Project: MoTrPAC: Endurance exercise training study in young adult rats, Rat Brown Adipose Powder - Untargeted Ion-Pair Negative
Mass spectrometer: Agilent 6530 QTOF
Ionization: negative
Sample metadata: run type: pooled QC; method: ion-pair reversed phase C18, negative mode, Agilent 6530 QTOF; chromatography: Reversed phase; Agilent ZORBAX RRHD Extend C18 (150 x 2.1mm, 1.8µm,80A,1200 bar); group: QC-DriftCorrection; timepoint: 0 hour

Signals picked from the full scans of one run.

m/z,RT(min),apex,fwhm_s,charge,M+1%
169.008,1.38,2.9e3,5,-,-
303.130,1.38,2.6e3,6,-,-
411.096,1.38,1.9e3,4,-,-
173.093,1.40,8.2e3,5,-,-
313.128,1.40,6.5e3,4,-,-
598.189,1.40,5.2e3,3,-,-
484.196,1.40,3.8e3,4,-,-
307.074,1.40,3.4e3,6,-,-
536.162,1.40,2.7e3,4,-,-
396.127,1.41,5.2e3,4,-,-
59.014,1.41,5.2e3,15,-,-
693.184,1.41,4.4e3,3,-,-
506.144,1.41,3.6e3,7,-,-
280.139,1.41,2.8e3,3,-,-
103.040,1.41,2.5e3,7,-,-
416.141,1.41,2.4e3,5,-,-
448.093,1.41,2.4e3,7,-,-
778.231,1.41,2.2e3,4,-,-
637.212,1.41,2.2e3,5,-,-
269.123,1.41,2.0e3,7,-,-
464.097,1.43,9.1e3,5,1,18
299.137,1.43,6.3e3,9,1,15
605.115,1.43,5.8e3,6,-,-
168.043,1.43,5.0e3,13,-,-
121.088,1.43,4.6e3,6,-,-
647.164,1.43,3.8e3,4,-,-
383.098,1.43,3.3e3,5,-,-
243.062,1.43,3.2e3,10,-,-
214.181,1.43,2.5e3,8,-,-
112.988,1.43,2.4e3,11,-,-
346.055,1.43,2.2e3,4,-,-
129.020,1.43,2.2e3,10,-,-
260.149,1.43,2.0e3,7,-,-
279.073,1.45,7.4e3,11,1,21
406.149,1.45,4.0e3,5,1,29
412.118,1.45,3.6e3,7,-,-
418.134,1.45,2.8e3,9,-,-
355.060,1.45,2.7e3,10,-,-
99.009,1.45,2.7e3,10,-,-
611.146,1.45,2.6e3,11,1,42
142.999,1.45,2.5e3,13,-,-
313.010,1.45,2.2e3,12,-,-
430.089,1.45,2.2e3,7,-,-
287.008,1.45,2.1e3,16,-,-
388.177,1.45,2.0e3,6,-,-
367.100,1.45,2.0e3,5,-,-
173.010,1.46,5.7e3,12,-,-
274.060,1.46,4.2e3,10,-,-
349.092,1.46,3.5e3,8,-,-
331.119,1.46,3.0e3,9,-,-
611.141,1.46,2.7e3,11,1,39
431.096,1.46,2.7e3,8,-,-
296.135,1.46,2.5e3,10,-,-
649.080,1.46,2.3e3,15,-,-
198.075,1.48,6.4e3,10,-,-
356.064,1.48,2.8e3,9,-,-
413.124,1.48,2.7e3,6,-,-
343.162,1.48,2.6e3,5,-,-
377.044,1.48,2.1e3,9,-,-
232.012,1.48,2.0e3,11,-,-
436.058,1.48,2.0e3,5,-,-
494.120,1.48,1.8e3,6,-,-
456.039,1.50,2.4e3,9,-,-
361.078,1.50,2.3e3,10,-,-
442.073,1.51,2.0e3,10,-,-
314.028,1.55,3.2e3,16,-,-
292.033,1.55,3.0e3,11,-,-
810.165,1.55,2.5e3,13,-,-
236.971,1.55,2.4e3,9,-,-
669.144,1.55,2.4e3,13,1,41
788.182,1.56,2.8e3,7,-,-
768.116,1.56,2.7e3,16,1,39
405.081,1.56,1.9e3,7,-,-
665.049,1.56,1.8e3,11,-,-
239.115,1.58,3.2e3,16,-,-
1092.201,1.58,2.0e3,6,-,-
627.097,1.60,4.2e3,9,-,-
486.079,1.60,3.0e3,14,-,-
255.953,1.60,2.8e3,10,-,-
806.067,1.60,2.0e3,15,-,-
951.180,1.60,1.8e3,13,-,-
281.031,1.61,9.0e3,7,-,-
222.015,1.61,3.4e3,15,-,-
298.001,1.61,2.4e3,16,-,-
318.985,1.61,2.4e3,15,-,-
607.032,1.61,2.4e3,11,-,-
909.135,1.61,2.3e3,7,-,-
790.098,1.61,2.0e3,16,-,-
444.032,1.63,6.4e3,8,-,-
400.982,1.63,3.5e3,11,-,-
466.014,1.63,2.9e3,9,-,-
379.000,1.63,2.3e3,14,-,-
239.937,1.63,2.2e3,8,-,-
585.049,1.63,2.1e3,9,-,-
320.074,1.63,2.0e3,13,-,-
764.019,1.63,1.9e3,9,-,-
460.003,1.65,3.8e3,9,-,-
337.956,1.65,3.0e3,13,-,-
623.000,1.65,2.3e3,10,-,-
474.139,1.65,1.9e3,8,-,-
